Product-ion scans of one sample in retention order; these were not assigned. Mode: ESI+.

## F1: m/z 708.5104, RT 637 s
189.120 [10.9%] 215.177 [12.3%] 233.231 [10.0%] 257.220 [9.6%] 279.177 [24.5%] 295.171 [8.9%] 327.080 [11.2%] 328.079 [10.2%] 425.299 [11.9%] 437.188 [11.4%]
453.231 [11.3%] 480.319 [10.8%] 482.274 [9.4%] 502.042 [10.1%] 517.335 [9.7%] 548.383 [13.8%] 550.404 [17.0%] 565.351 [62.1%] 566.347 [21.6%] 567.353 [17.0%]
579.364 [38.6%] 580.374 [23.9%] 645.471 [10.4%] 691.485 [100.0%] 692.490 [59.1%] 693.498 [12.6%] 705.509 [13.1%] 706.518 [53.1%]

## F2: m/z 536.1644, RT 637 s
189.155 [6.3%] 205.091 [6.1%] 223.060 [6.4%] 225.046 [10.4%] 226.040 [6.4%] 239.095 [17.1%] 253.036 [7.4%] 281.051 [27.6%] 281.298 [14.1%] 282.280 [30.2%]
283.034 [10.3%] 283.281 [11.1%] 285.024 [6.8%] 299.059 [100.0%] 300.061 [32.7%] 301.058 [16.1%] 302.061 [11.9%] 317.077 [9.6%] 326.964 [25.8%] 344.968 [18.0%]
345.973 [20.4%] 359.022 [9.0%] 360.026 [7.3%] 413.058 [9.4%] 415.040 [9.1%] 461.493 [7.8%] 464.475 [6.2%] 505.105 [6.6%]

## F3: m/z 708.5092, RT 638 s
177.083 [6.0%] 271.169 [6.1%] 271.209 [4.9%] 279.177 [16.2%] 285.180 [5.8%] 288.252 [4.8%] 296.170 [5.2%] 297.168 [6.2%] 377.306 [6.5%] 378.323 [7.0%]
399.330 [5.5%] 405.313 [6.1%] 453.215 [16.2%] 498.942 [5.8%] 550.406 [7.1%] 551.331 [6.3%] 565.340 [41.4%] 566.327 [6.1%] 579.354 [10.5%] 580.354 [7.1%]
595.451 [7.6%] 606.361 [5.4%] 638.365 [5.2%] 691.483 [100.0%] 692.487 [48.5%] 693.488 [9.0%] 706.519 [8.1%] 706.721 [4.9%]

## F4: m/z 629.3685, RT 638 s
223.062 [14.7%] 224.204 [11.7%] 225.042 [12.2%] 238.215 [17.8%] 244.071 [10.0%] 258.073 [9.6%] 290.204 [13.4%] 299.066 [9.6%] 299.263 [11.7%] 312.323 [11.0%]
342.213 [9.0%] 345.238 [10.5%] 354.960 [16.4%] 356.074 [11.5%] 359.022 [16.9%] 362.342 [27.9%] 445.058 [13.2%] 462.262 [9.3%] 511.412 [9.3%] 514.375 [12.9%]
515.250 [10.3%] 561.364 [9.8%] 622.889 [17.6%] 627.280 [16.6%] 627.430 [30.3%] 627.498 [16.1%] 627.534 [23.7%] 629.373 [100.0%]

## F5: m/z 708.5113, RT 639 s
193.116 [8.7%] 195.135 [6.6%] 267.203 [5.3%] 295.238 [5.6%] 327.076 [11.9%] 332.095 [6.7%] 351.675 [9.4%] 363.274 [5.2%] 377.322 [7.8%] 439.203 [15.8%]
453.213 [17.8%] 454.223 [8.5%] 461.424 [5.5%] 495.368 [7.4%] 550.414 [5.6%] 562.318 [5.2%] 565.346 [39.8%] 566.347 [14.4%] 579.356 [16.0%] 580.358 [7.8%]
580.399 [6.1%] 581.401 [6.2%] 635.426 [5.5%] 655.484 [6.7%] 691.480 [100.0%] 692.481 [33.3%] 693.492 [7.6%] 706.524 [14.8%]

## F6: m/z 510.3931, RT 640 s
176.116 [17.5%] 197.062 [18.6%] 199.114 [20.0%] 209.260 [14.9%] 217.031 [20.2%] 230.118 [33.3%] 232.120 [16.6%] 247.210 [14.6%] 253.262 [24.0%] 254.249 [70.9%]
256.248 [13.1%] 260.021 [12.4%] 282.278 [43.5%] 283.281 [27.5%] 286.064 [17.5%] 287.179 [20.2%] 300.194 [23.5%] 311.323 [18.6%] 345.222 [16.0%] 347.306 [29.9%]
413.415 [13.3%] 455.331 [18.2%] 478.378 [24.0%] 479.377 [82.9%] 480.378 [29.9%] 508.370 [17.1%] 508.420 [14.9%] 510.391 [100.0%]

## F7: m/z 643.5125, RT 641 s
177.089 [34.6%] 177.157 [15.6%] 189.163 [16.7%] 191.106 [17.1%] 193.119 [100.0%] 201.112 [14.8%] 235.156 [16.0%] 265.170 [32.1%] 271.245 [24.2%] 291.216 [14.4%]
297.275 [19.4%] 337.231 [86.1%] 338.227 [13.5%] 353.264 [30.6%] 362.342 [19.8%] 380.748 [15.4%] 397.344 [14.2%] 398.256 [14.8%] 431.281 [17.7%] 434.951 [20.8%]
459.208 [12.9%] 497.388 [24.8%] 498.329 [15.4%] 509.301 [18.7%] 524.430 [22.3%] 627.468 [17.1%] 641.339 [17.1%] 641.386 [14.2%]

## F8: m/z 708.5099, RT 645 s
187.151 [10.6%] 223.066 [10.5%] 244.178 [9.7%] 288.133 [10.8%] 362.189 [9.1%] 379.304 [9.6%] 408.257 [11.0%] 418.249 [20.4%] 439.200 [16.7%] 453.223 [36.2%]
454.226 [12.3%] 474.311 [25.1%] 530.374 [80.4%] 531.380 [21.1%] 565.339 [43.1%] 565.400 [9.0%] 566.346 [23.3%] 579.365 [44.8%] 580.362 [23.2%] 581.364 [11.4%]
586.440 [29.3%] 594.390 [20.0%] 691.491 [100.0%] 692.482 [81.4%] 693.491 [10.1%] 695.217 [8.8%] 705.507 [15.5%] 706.522 [30.4%]

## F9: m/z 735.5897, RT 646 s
251.136 [10.3%] 263.236 [10.7%] 279.136 [6.9%] 280.142 [13.4%] 285.110 [8.8%] 291.192 [9.5%] 306.269 [16.4%] 309.132 [14.5%] 374.252 [9.8%] 391.259 [100.0%]
392.259 [18.8%] 409.276 [21.7%] 437.341 [7.7%] 439.201 [8.4%] 453.223 [7.6%] 478.355 [7.5%] 493.396 [12.7%] 521.389 [19.7%] 530.369 [11.2%] 540.417 [7.6%]
541.409 [13.5%] 542.338 [7.6%] 570.350 [8.0%] 599.500 [15.6%] 623.465 [10.3%] 624.463 [18.7%] 652.527 [9.2%] 732.416 [26.7%]

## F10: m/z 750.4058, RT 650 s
453.218 [3.1%] 565.340 [4.9%] 691.501 [8.6%] 692.487 [3.7%] 709.381 [100.0%] 710.379 [32.0%] 711.388 [47.7%] 712.385 [11.3%]

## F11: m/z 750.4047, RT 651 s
691.485 [3.6%] 692.483 [3.4%] 709.380 [100.0%] 710.384 [37.1%] 711.377 [46.0%] 712.381 [12.1%]

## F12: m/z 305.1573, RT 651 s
196.084 [17.7%] 208.124 [11.0%] 230.898 [18.8%] 235.895 [9.1%] 242.243 [13.8%] 264.078 [5.3%] 277.120 [7.7%] 277.909 [8.4%] 282.897 [8.3%] 305.161 [100.0%]

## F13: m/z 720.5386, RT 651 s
217.194 [13.7%] 237.110 [13.6%] 278.147 [15.1%] 280.141 [15.1%] 327.073 [14.0%] 423.263 [17.8%] 451.200 [13.4%] 452.295 [14.3%] 453.222 [37.1%] 455.229 [18.7%]
496.295 [18.0%] 497.291 [23.6%] 561.498 [14.9%] 564.426 [20.9%] 564.462 [17.3%] 577.351 [17.7%] 579.371 [35.2%] 580.373 [50.2%] 581.363 [19.9%] 608.412 [95.1%]
609.442 [15.1%] 681.450 [13.7%] 703.499 [21.5%] 705.498 [79.6%] 706.479 [17.7%] 707.499 [20.1%] 718.006 [18.5%] 720.538 [100.0%]

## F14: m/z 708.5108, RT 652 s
189.172 [3.6%] 259.203 [4.9%] 327.081 [8.9%] 366.291 [4.1%] 373.070 [4.1%] 385.343 [4.6%] 391.317 [4.1%] 407.316 [4.6%] 425.344 [5.0%] 439.205 [9.1%]
453.221 [11.5%] 453.297 [3.6%] 454.217 [6.9%] 503.328 [3.7%] 549.328 [4.5%] 565.342 [54.2%] 566.344 [19.8%] 579.359 [32.7%] 580.359 [9.1%] 581.363 [8.1%]
594.404 [6.1%] 679.445 [3.6%] 691.402 [3.7%] 691.484 [100.0%] 692.491 [43.3%] 693.488 [11.3%] 705.497 [5.4%] 706.526 [7.3%]

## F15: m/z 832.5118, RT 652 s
215.167 [9.4%] 233.176 [8.0%] 236.029 [12.1%] 253.206 [12.0%] 255.021 [9.8%] 263.236 [8.2%] 333.085 [9.6%] 343.153 [8.1%] 349.253 [15.1%] 393.228 [10.0%]
415.218 [8.8%] 429.279 [9.1%] 440.221 [8.0%] 464.753 [10.0%] 476.276 [11.4%] 506.222 [11.2%] 514.210 [8.3%] 517.395 [8.2%] 576.269 [27.6%] 599.507 [20.0%]
602.526 [10.3%] 612.391 [8.9%] 623.496 [14.5%] 644.962 [9.5%] 672.411 [8.2%] 718.456 [10.3%] 828.670 [8.1%] 832.500 [100.0%]

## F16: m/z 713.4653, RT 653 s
226.153 [9.7%] 264.265 [7.4%] 275.190 [8.5%] 277.163 [9.3%] 278.283 [5.9%] 281.089 [6.2%] 282.278 [37.1%] 300.285 [17.1%] 356.243 [7.2%] 364.173 [9.9%]
375.174 [5.9%] 379.359 [6.2%] 403.286 [7.2%] 411.370 [6.0%] 441.206 [7.8%] 474.393 [6.3%] 573.489 [35.6%] 574.485 [9.6%] 574.538 [7.7%] 581.359 [6.5%]
642.631 [6.7%] 678.641 [11.0%] 692.479 [10.2%] 693.490 [14.9%] 696.648 [11.9%] 697.650 [6.6%] 710.367 [6.9%] 713.469 [100.0%]

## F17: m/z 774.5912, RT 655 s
203.176 [13.9%] 217.036 [9.8%] 249.080 [8.5%] 267.089 [16.7%] 268.096 [7.7%] 273.144 [9.8%] 293.195 [15.8%] 318.227 [13.8%] 357.073 [10.4%] 360.163 [7.7%]
361.021 [9.5%] 415.043 [9.1%] 456.148 [7.9%] 473.061 [8.6%] 479.551 [8.3%] 487.208 [8.5%] 490.391 [7.7%] 511.358 [49.7%] 512.365 [42.5%] 513.367 [13.4%]
554.412 [9.8%] 555.416 [21.0%] 575.490 [19.5%] 659.447 [8.0%] 718.519 [10.3%] 729.815 [8.7%] 759.575 [18.0%] 774.592 [100.0%]

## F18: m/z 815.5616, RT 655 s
236.029 [16.8%] 237.026 [7.7%] 265.249 [9.0%] 291.212 [8.2%] 299.064 [8.5%] 339.291 [15.4%] 415.371 [8.6%] 463.290 [12.0%] 521.396 [13.0%] 534.254 [13.3%]
535.273 [46.4%] 536.292 [13.0%] 538.930 [12.2%] 576.505 [10.0%] 577.515 [12.9%] 591.377 [10.5%] 598.485 [17.6%] 601.522 [100.0%] 602.513 [26.5%] 604.536 [15.0%]
650.462 [9.4%] 678.459 [14.1%] 694.494 [8.6%] 697.468 [9.8%] 698.460 [8.1%] 812.469 [8.1%] 813.558 [43.8%] 813.642 [12.0%]

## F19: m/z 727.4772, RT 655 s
195.124 [15.6%] 271.107 [15.0%] 277.275 [17.2%] 424.314 [18.2%] 437.130 [17.4%] 463.106 [16.2%] 483.321 [14.0%] 487.312 [17.0%] 498.287 [12.8%] 552.323 [16.2%]
561.493 [34.6%] 568.424 [14.0%] 580.365 [14.0%] 583.460 [26.7%] 584.486 [21.7%] 589.532 [17.2%] 592.936 [15.8%] 627.516 [19.0%] 682.457 [15.0%] 684.445 [12.5%]
706.500 [18.0%] 706.984 [17.0%] 707.488 [13.2%] 710.392 [18.0%] 711.400 [18.8%] 725.469 [58.9%] 725.594 [20.0%] 727.471 [100.0%]

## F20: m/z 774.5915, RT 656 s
219.175 [61.1%] 223.069 [11.4%] 247.257 [12.7%] 249.079 [25.8%] 267.118 [12.6%] 273.202 [18.2%] 279.181 [11.8%] 285.014 [14.8%] 292.186 [13.0%] 325.063 [18.0%]
327.189 [12.1%] 338.183 [12.0%] 355.060 [13.6%] 359.041 [22.4%] 399.200 [13.9%] 510.210 [12.3%] 511.365 [86.1%] 512.361 [47.0%] 513.371 [27.0%] 555.420 [39.8%]
561.480 [18.3%] 569.431 [17.7%] 617.482 [12.6%] 642.511 [13.8%] 719.519 [13.5%] 752.946 [13.5%] 759.560 [13.3%] 774.590 [100.0%]

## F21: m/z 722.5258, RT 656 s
211.094 [6.2%] 261.133 [6.1%] 288.161 [8.9%] 327.086 [6.2%] 371.163 [6.5%] 384.173 [8.5%] 425.267 [7.5%] 439.215 [6.0%] 453.222 [31.8%] 549.391 [6.0%]
561.489 [13.0%] 577.330 [10.3%] 578.341 [8.6%] 578.990 [6.1%] 579.361 [50.7%] 580.356 [20.6%] 583.470 [15.0%] 595.474 [6.5%] 607.385 [6.2%] 608.415 [27.3%]
609.418 [8.5%] 681.437 [9.6%] 702.461 [6.1%] 705.496 [100.0%] 705.596 [6.2%] 706.500 [46.4%] 720.533 [27.7%] 720.716 [10.0%]

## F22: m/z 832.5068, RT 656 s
223.062 [10.1%] 227.131 [9.9%] 236.028 [39.3%] 236.051 [14.5%] 239.244 [15.6%] 252.001 [12.5%] 265.158 [29.8%] 276.290 [12.9%] 299.054 [16.5%] 411.273 [11.7%]
427.286 [15.8%] 439.224 [10.4%] 505.335 [14.3%] 518.844 [11.7%] 545.354 [15.0%] 550.488 [17.4%] 552.259 [9.8%] 576.254 [9.8%] 577.258 [11.6%] 579.372 [14.2%]
599.511 [17.7%] 601.512 [25.4%] 631.394 [10.1%] 717.453 [13.8%] 766.604 [12.5%] 820.005 [15.8%] 829.128 [13.8%] 832.498 [100.0%]

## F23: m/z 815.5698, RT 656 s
203.064 [12.2%] 221.187 [16.4%] 236.033 [26.3%] 253.159 [10.2%] 263.239 [12.7%] 265.258 [10.6%] 272.040 [15.8%] 299.066 [13.5%] 307.258 [10.7%] 335.254 [13.7%]
335.297 [10.6%] 354.311 [11.5%] 416.221 [11.2%] 525.302 [10.7%] 534.270 [16.7%] 535.273 [57.1%] 576.515 [20.2%] 598.488 [14.8%] 599.527 [22.8%] 600.510 [21.8%]
601.521 [100.0%] 602.523 [58.5%] 691.502 [12.2%] 696.459 [26.2%] 752.546 [13.0%] 798.400 [10.9%] 811.524 [11.5%] 813.567 [57.1%]

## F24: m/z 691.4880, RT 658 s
205.154 [11.5%] 241.070 [13.9%] 244.081 [14.7%] 250.118 [12.4%] 251.047 [11.5%] 273.164 [10.7%] 276.262 [10.0%] 283.277 [17.4%] 294.198 [8.7%] 323.272 [13.0%]
327.074 [32.4%] 328.256 [10.0%] 391.303 [10.4%] 397.384 [10.4%] 414.312 [14.0%] 426.242 [14.4%] 432.093 [8.9%] 453.227 [20.2%] 454.226 [9.0%] 505.342 [13.9%]
532.430 [10.9%] 565.343 [100.0%] 566.364 [15.9%] 577.357 [38.6%] 579.376 [39.1%] 580.392 [9.4%] 689.448 [11.4%] 689.495 [66.5%]

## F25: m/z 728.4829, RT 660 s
201.008 [5.4%] 205.160 [5.1%] 217.121 [6.1%] 219.139 [5.7%] 233.070 [5.4%] 257.099 [5.4%] 261.109 [5.8%] 288.181 [6.7%] 307.263 [11.1%] 329.182 [6.5%]
339.315 [5.4%] 364.176 [6.1%] 394.135 [6.1%] 396.992 [5.4%] 401.183 [6.1%] 413.278 [7.7%] 419.247 [9.4%] 453.226 [5.4%] 533.419 [5.7%] 567.317 [5.9%]
580.221 [6.3%] 584.475 [9.3%] 589.503 [6.5%] 623.424 [5.7%] 725.493 [15.5%] 726.468 [20.4%] 726.550 [6.1%] 728.482 [100.0%]

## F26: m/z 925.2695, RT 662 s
223.061 [14.2%] 227.040 [9.6%] 268.981 [8.3%] 276.953 [11.3%] 281.049 [17.1%] 299.061 [54.6%] 300.061 [16.1%] 336.226 [8.7%] 341.014 [8.4%] 355.068 [85.8%]
356.071 [44.3%] 357.069 [54.0%] 359.026 [39.4%] 360.021 [9.9%] 361.021 [11.6%] 371.099 [29.8%] 372.111 [10.9%] 373.075 [28.1%] 415.282 [8.5%] 416.040 [13.7%]
429.086 [30.0%] 430.082 [13.3%] 432.078 [11.5%] 446.120 [21.1%] 446.249 [10.2%] 922.009 [100.0%] 923.021 [69.6%] 923.598 [9.1%]

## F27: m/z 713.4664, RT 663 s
181.101 [9.0%] 192.111 [11.5%] 217.110 [12.6%] 235.153 [9.7%] 251.047 [10.4%] 269.256 [11.0%] 275.119 [11.1%] 282.281 [26.1%] 296.293 [19.7%] 307.112 [9.3%]
337.277 [13.9%] 363.177 [26.3%] 377.321 [12.0%] 405.343 [9.2%] 454.218 [10.8%] 496.292 [16.9%] 567.352 [9.5%] 573.490 [11.0%] 574.489 [9.9%] 599.504 [12.9%]
603.408 [12.6%] 660.613 [10.6%] 692.468 [13.4%] 693.496 [26.2%] 696.696 [9.7%] 711.472 [13.0%] 711.587 [9.8%] 713.467 [100.0%]

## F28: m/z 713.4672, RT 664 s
205.020 [11.5%] 237.192 [7.2%] 270.249 [6.3%] 279.167 [11.3%] 282.275 [8.7%] 308.251 [13.7%] 313.212 [6.9%] 314.302 [6.6%] 319.187 [6.6%] 328.075 [7.0%]
345.249 [8.5%] 357.097 [7.0%] 378.143 [7.6%] 381.312 [13.8%] 395.284 [7.4%] 404.269 [9.1%] 423.109 [8.3%] 441.367 [7.2%] 548.376 [7.4%] 567.374 [8.5%]
573.481 [8.0%] 600.490 [7.1%] 630.384 [7.1%] 661.643 [7.3%] 693.493 [12.5%] 696.633 [17.2%] 711.475 [7.2%] 713.467 [100.0%]

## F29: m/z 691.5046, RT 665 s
175.148 [4.4%] 241.073 [3.7%] 242.078 [4.8%] 249.185 [5.1%] 270.163 [6.0%] 295.222 [3.9%] 297.117 [4.6%] 327.077 [5.7%] 364.280 [3.2%] 377.192 [3.4%]
409.757 [3.7%] 411.353 [3.9%] 422.195 [3.6%] 426.340 [4.1%] 441.201 [3.8%] 454.226 [4.5%] 524.240 [4.0%] 565.337 [7.3%] 566.364 [4.6%] 577.368 [23.2%]
579.361 [8.5%] 597.487 [6.3%] 601.314 [5.7%] 649.867 [4.7%] 662.772 [5.2%] 689.496 [100.0%] 689.979 [3.4%] 691.507 [57.7%]

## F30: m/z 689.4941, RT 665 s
193.051 [5.2%] 221.051 [6.0%] 241.070 [16.2%] 242.071 [5.5%] 287.200 [4.8%] 335.293 [5.8%] 337.167 [5.4%] 407.279 [5.1%] 432.231 [5.7%] 439.203 [10.7%]
451.336 [7.7%] 453.227 [11.0%] 505.329 [6.4%] 549.495 [4.9%] 565.341 [10.6%] 566.341 [5.8%] 575.511 [4.5%] 576.504 [6.1%] 577.371 [12.8%] 578.384 [8.5%]
580.384 [11.0%] 625.375 [4.7%] 672.773 [8.3%] 686.330 [5.8%] 686.991 [5.1%] 687.434 [4.6%] 687.623 [5.0%] 689.495 [100.0%]

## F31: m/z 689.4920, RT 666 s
191.174 [11.2%] 195.067 [27.7%] 217.090 [14.7%] 223.062 [18.2%] 241.065 [33.8%] 270.195 [11.2%] 273.201 [10.6%] 277.222 [8.6%] 316.262 [8.7%] 327.074 [12.2%]
367.241 [16.4%] 381.064 [10.5%] 406.263 [7.8%] 429.276 [10.2%] 441.013 [8.3%] 441.291 [8.6%] 565.334 [14.7%] 577.367 [19.7%] 578.360 [25.4%] 579.349 [15.7%]
579.383 [13.0%] 580.371 [12.2%] 619.384 [13.7%] 653.513 [13.3%] 681.322 [9.0%] 686.452 [14.4%] 687.537 [16.8%] 689.495 [100.0%]

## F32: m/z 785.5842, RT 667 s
173.137 [4.7%] 175.153 [4.3%] 184.072 [100.0%] 184.106 [6.4%] 185.073 [8.5%] 215.063 [3.6%] 235.104 [5.9%] 263.230 [4.9%] 279.098 [3.5%] 310.209 [3.4%]
345.319 [5.2%] 355.091 [4.0%] 376.282 [5.0%] 463.145 [3.3%] 469.385 [4.3%] 504.240 [3.4%] 522.355 [3.4%] 529.344 [4.1%] 551.355 [3.6%] 575.501 [32.4%]
576.510 [15.1%] 619.435 [3.6%] 727.479 [6.0%] 728.483 [3.7%] 781.696 [3.8%] 782.536 [7.1%] 783.566 [13.6%] 785.580 [10.1%]

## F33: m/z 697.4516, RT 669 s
223.107 [6.6%] 233.183 [8.9%] 263.238 [7.0%] 267.285 [6.8%] 282.185 [10.1%] 305.254 [5.5%] 327.270 [5.5%] 359.261 [5.9%] 399.343 [7.8%] 423.369 [9.7%]
425.285 [7.7%] 435.249 [6.5%] 441.224 [6.5%] 505.329 [8.2%] 522.338 [7.4%] 537.947 [7.1%] 553.397 [6.4%] 575.491 [9.7%] 577.526 [9.0%] 599.500 [7.3%]
639.493 [100.0%] 640.498 [34.7%] 641.507 [14.2%] 655.062 [8.2%] 677.473 [6.8%] 678.462 [5.4%] 678.669 [5.8%] 693.671 [8.1%]

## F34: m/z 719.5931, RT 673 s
327.081 [8.0%] 453.221 [25.5%] 454.222 [6.0%] 579.358 [77.7%] 580.358 [16.1%] 638.991 [3.1%] 701.585 [13.4%] 702.577 [4.1%] 703.482 [6.1%] 705.499 [100.0%]
706.502 [29.9%]

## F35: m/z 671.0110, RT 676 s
261.225 [9.2%] 273.197 [11.2%] 277.232 [14.7%] 283.171 [14.7%] 297.280 [100.0%] 298.279 [10.1%] 311.295 [8.4%] 331.211 [15.3%] 353.232 [11.3%] 386.210 [12.9%]
387.156 [10.4%] 388.251 [12.6%] 389.241 [9.5%] 445.222 [8.7%] 447.294 [12.4%] 487.310 [9.3%] 576.424 [12.2%] 603.426 [8.4%] 611.580 [10.6%] 614.393 [8.3%]
635.408 [8.1%] 637.224 [11.9%] 667.448 [19.6%] 667.775 [11.3%] 668.123 [18.7%] 668.559 [13.5%] 668.669 [13.0%] 669.451 [8.7%]

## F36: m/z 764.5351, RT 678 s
184.072 [15.3%] 327.081 [9.0%] 330.299 [8.5%] 344.981 [8.7%] 448.291 [10.2%] 453.220 [24.0%] 454.224 [8.3%] 525.339 [8.5%] 565.342 [8.9%] 579.362 [73.5%]
580.361 [32.7%] 583.408 [9.1%] 600.322 [7.6%] 600.435 [7.9%] 600.515 [22.9%] 621.485 [10.8%] 622.495 [16.0%] 671.428 [7.8%] 679.488 [9.5%] 680.453 [8.8%]
705.502 [100.0%] 705.598 [10.5%] 706.335 [7.7%] 706.506 [64.7%] 707.514 [10.4%] 719.458 [9.0%] 727.483 [17.3%] 760.511 [8.6%]

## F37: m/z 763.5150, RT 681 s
184.071 [27.4%] 185.071 [17.9%] 258.156 [14.2%] 389.246 [20.2%] 390.248 [13.5%] 439.199 [11.6%] 440.215 [12.1%] 453.223 [16.3%] 494.267 [12.3%] 495.268 [12.8%]
551.319 [42.4%] 552.296 [11.8%] 552.334 [12.0%] 579.346 [47.3%] 580.349 [12.8%] 595.364 [12.1%] 607.391 [39.4%] 608.370 [13.7%] 621.473 [25.7%] 664.318 [100.0%]
665.321 [45.3%] 666.323 [20.4%] 678.319 [16.5%] 696.299 [24.3%] 705.505 [66.1%] 706.493 [23.5%] 737.490 [18.3%] 761.044 [16.2%]

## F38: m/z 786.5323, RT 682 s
184.073 [36.8%] 185.092 [6.9%] 266.889 [3.9%] 439.202 [5.0%] 495.262 [40.3%] 496.284 [9.5%] 504.237 [4.8%] 551.329 [88.3%] 552.333 [21.4%] 553.335 [19.0%]
575.496 [14.2%] 576.500 [5.8%] 601.512 [3.8%] 607.390 [100.0%] 607.454 [7.3%] 608.394 [31.0%] 609.451 [5.8%] 663.449 [20.9%] 664.328 [7.5%] 664.457 [16.0%]
667.328 [3.9%] 686.416 [4.9%] 722.380 [4.4%] 729.480 [4.7%] 778.549 [4.5%] 782.175 [4.7%] 784.472 [4.4%] 784.528 [4.7%]

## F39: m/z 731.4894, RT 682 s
235.090 [4.9%] 495.263 [18.0%] 607.383 [23.7%] 642.387 [7.1%] 647.423 [28.2%] 648.280 [5.0%] 648.411 [15.2%] 649.430 [5.9%] 662.422 [4.8%] 662.459 [9.8%]
663.455 [14.0%] 664.323 [6.2%] 665.456 [4.6%] 681.329 [6.6%] 686.441 [52.9%] 687.442 [73.6%] 688.436 [14.6%] 691.411 [7.0%] 692.414 [11.3%] 692.921 [11.7%]
705.366 [5.1%] 720.392 [14.4%] 721.375 [14.7%] 722.392 [11.3%] 723.391 [6.1%] 727.475 [52.6%] 728.483 [100.0%] 729.494 [61.4%]

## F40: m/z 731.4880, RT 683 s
267.176 [5.3%] 475.298 [4.5%] 495.268 [9.1%] 505.335 [4.3%] 533.853 [4.4%] 551.331 [7.1%] 591.357 [4.7%] 607.397 [7.3%] 608.391 [6.0%] 619.389 [4.8%]
647.419 [9.6%] 648.421 [6.6%] 662.487 [4.8%] 663.450 [5.6%] 666.590 [4.2%] 667.321 [4.8%] 685.435 [4.8%] 686.445 [49.6%] 687.439 [41.5%] 688.446 [14.7%]
691.335 [4.5%] 691.417 [8.1%] 704.471 [4.8%] 720.373 [9.7%] 723.379 [9.4%] 727.481 [28.5%] 728.486 [100.0%] 729.489 [50.0%]

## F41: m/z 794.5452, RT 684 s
201.165 [9.9%] 236.030 [6.4%] 320.256 [9.7%] 332.217 [6.2%] 416.283 [7.0%] 439.328 [7.0%] 495.265 [41.7%] 496.267 [16.4%] 551.328 [76.1%] 552.330 [22.4%]
553.319 [9.0%] 607.384 [100.0%] 608.395 [27.9%] 609.392 [7.1%] 611.382 [9.6%] 617.501 [7.6%] 663.447 [63.7%] 664.443 [18.7%] 706.318 [7.9%] 706.500 [7.4%]
727.488 [11.5%] 727.550 [7.6%] 729.495 [7.4%] 732.475 [7.4%] 755.342 [17.4%] 773.356 [10.2%] 791.551 [7.1%] 792.838 [6.3%]

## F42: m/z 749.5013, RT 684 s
440.218 [14.6%] 472.968 [10.5%] 495.262 [31.8%] 496.256 [9.6%] 551.328 [100.0%] 552.327 [48.2%] 553.335 [17.3%] 607.390 [55.1%] 608.375 [25.0%] 608.414 [30.1%]
616.380 [11.6%] 619.376 [11.1%] 654.576 [11.6%] 663.480 [11.4%] 665.456 [7.6%] 685.430 [51.9%] 685.510 [9.9%] 686.442 [10.8%] 695.439 [9.0%] 700.388 [12.8%]
700.451 [9.6%] 705.500 [8.7%] 706.506 [10.2%] 737.717 [7.2%] 746.454 [7.3%] 746.545 [26.5%] 747.018 [8.7%] 747.461 [23.6%]

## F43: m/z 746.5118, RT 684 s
327.189 [8.8%] 367.347 [6.3%] 439.190 [6.4%] 463.286 [4.5%] 475.289 [5.2%] 495.267 [17.7%] 496.263 [11.6%] 497.275 [6.1%] 551.327 [60.3%] 552.342 [9.8%]
603.530 [8.4%] 606.555 [6.2%] 607.391 [38.1%] 608.395 [8.3%] 621.414 [6.3%] 627.521 [7.1%] 663.449 [6.2%] 664.464 [4.3%] 685.433 [100.0%] 685.693 [4.8%]
686.217 [4.4%] 686.438 [47.9%] 687.436 [15.2%] 688.441 [5.0%] 705.517 [9.3%] 735.547 [5.3%] 744.042 [7.0%] 744.493 [10.1%]

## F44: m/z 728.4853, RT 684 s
685.432 [99.3%] 686.438 [48.5%] 687.437 [12.2%] 708.519 [3.7%] 728.485 [100.0%]

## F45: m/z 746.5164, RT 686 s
261.105 [17.0%] 273.108 [21.7%] 284.940 [13.8%] 287.189 [14.6%] 332.205 [13.4%] 335.218 [12.3%] 349.261 [11.9%] 414.298 [15.9%] 432.206 [16.3%] 432.297 [17.6%]
463.282 [12.3%] 495.271 [11.3%] 551.328 [37.2%] 552.338 [25.3%] 580.369 [13.2%] 604.540 [11.7%] 607.380 [49.7%] 608.374 [14.2%] 610.214 [14.9%] 627.489 [36.1%]
685.437 [100.0%] 686.455 [41.8%] 686.544 [11.9%] 687.442 [14.0%] 705.492 [40.1%] 730.537 [11.7%] 743.530 [11.3%] 746.527 [12.7%]

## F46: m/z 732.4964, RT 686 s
187.150 [5.9%] 209.119 [5.1%] 228.237 [5.1%] 285.008 [5.0%] 335.220 [3.9%] 411.258 [5.4%] 441.280 [6.3%] 478.965 [4.9%] 495.260 [9.9%] 503.204 [3.7%]
508.333 [3.3%] 551.318 [6.2%] 553.331 [4.6%] 563.433 [3.9%] 607.388 [8.9%] 633.383 [5.9%] 688.448 [7.5%] 689.537 [4.1%] 693.440 [3.7%] 713.429 [3.9%]
719.502 [4.2%] 722.385 [3.0%] 722.456 [6.1%] 728.484 [73.5%] 729.396 [4.3%] 729.484 [100.0%] 729.953 [5.1%] 730.489 [25.6%]

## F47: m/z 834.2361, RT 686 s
173.078 [86.1%] 221.081 [23.1%] 222.090 [23.8%] 225.042 [23.8%] 239.093 [62.8%] 240.096 [25.5%] 282.055 [20.9%] 285.011 [26.6%] 285.166 [18.0%] 299.065 [17.2%]
300.062 [32.0%] 301.065 [35.4%] 341.013 [16.4%] 355.071 [100.0%] 356.078 [42.8%] 358.068 [19.2%] 359.031 [24.6%] 370.140 [24.5%] 415.040 [51.2%] 417.032 [26.0%]
419.005 [28.7%] 431.087 [28.3%] 675.469 [17.4%] 685.435 [17.1%] 696.830 [17.1%] 705.502 [33.1%] 706.510 [28.7%] 832.497 [28.2%]

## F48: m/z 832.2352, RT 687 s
221.082 [20.4%] 225.045 [16.9%] 239.096 [20.6%] 240.090 [8.4%] 264.184 [12.3%] 281.049 [12.8%] 285.010 [19.8%] 286.997 [8.7%] 297.083 [11.9%] 299.059 [45.2%]
300.057 [9.3%] 301.060 [13.5%] 326.965 [8.9%] 341.012 [11.6%] 355.068 [100.0%] 356.071 [28.2%] 357.062 [16.3%] 359.026 [17.5%] 360.034 [17.9%] 361.022 [8.7%]
371.103 [8.9%] 373.074 [9.3%] 415.034 [32.1%] 418.987 [10.2%] 429.085 [21.1%] 579.349 [10.3%] 618.512 [9.9%] 706.511 [10.0%]

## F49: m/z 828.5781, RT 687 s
221.078 [9.6%] 225.035 [9.6%] 239.092 [24.5%] 240.255 [11.3%] 250.044 [15.2%] 266.994 [29.7%] 281.049 [25.0%] 282.045 [10.4%] 285.009 [9.4%] 295.102 [9.7%]
299.061 [100.0%] 326.962 [12.3%] 341.016 [19.7%] 342.031 [15.2%] 355.066 [34.1%] 360.031 [21.5%] 400.986 [9.0%] 415.033 [21.2%] 416.030 [19.7%] 418.986 [19.3%]
429.087 [17.0%] 453.227 [11.0%] 577.521 [13.5%] 620.228 [11.3%] 705.521 [16.8%] 731.378 [11.5%] 807.403 [10.1%] 825.657 [18.4%]

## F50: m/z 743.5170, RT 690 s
233.105 [11.2%] 269.249 [10.6%] 275.270 [7.6%] 283.237 [7.1%] 355.215 [19.8%] 375.221 [10.8%] 441.182 [8.5%] 460.265 [7.3%] 463.279 [62.2%] 464.281 [39.1%]
465.292 [21.3%] 488.334 [6.7%] 489.077 [6.6%] 495.285 [11.1%] 504.255 [12.7%] 589.474 [8.0%] 599.501 [22.8%] 600.502 [13.7%] 617.460 [9.4%] 654.752 [16.5%]
664.977 [8.1%] 672.470 [11.6%] 683.622 [7.6%] 697.460 [7.4%] 699.486 [9.0%] 727.513 [11.8%] 741.498 [100.0%] 743.526 [56.3%]

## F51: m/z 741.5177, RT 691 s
214.260 [28.5%] 269.239 [28.5%] 275.125 [37.6%] 279.221 [38.0%] 311.213 [27.8%] 333.261 [20.2%] 339.192 [28.5%] 349.182 [23.6%] 441.345 [28.9%] 454.232 [18.2%]
457.229 [16.0%] 463.275 [84.8%] 464.298 [23.6%] 483.326 [19.8%] 495.262 [40.7%] 506.339 [15.2%] 580.374 [21.7%] 594.419 [19.4%] 599.499 [100.0%] 600.496 [32.7%]
602.495 [16.3%] 607.538 [30.0%] 625.537 [16.3%] 685.441 [38.4%] 699.344 [16.7%] 712.509 [16.0%] 734.196 [25.5%] 739.461 [30.4%]

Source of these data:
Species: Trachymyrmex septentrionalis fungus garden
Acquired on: maXis
Method: C18 reversed phase, ESI, maXis Q-TOF
Material: fungus garden
Extract: dichloromethane/methanol
Study: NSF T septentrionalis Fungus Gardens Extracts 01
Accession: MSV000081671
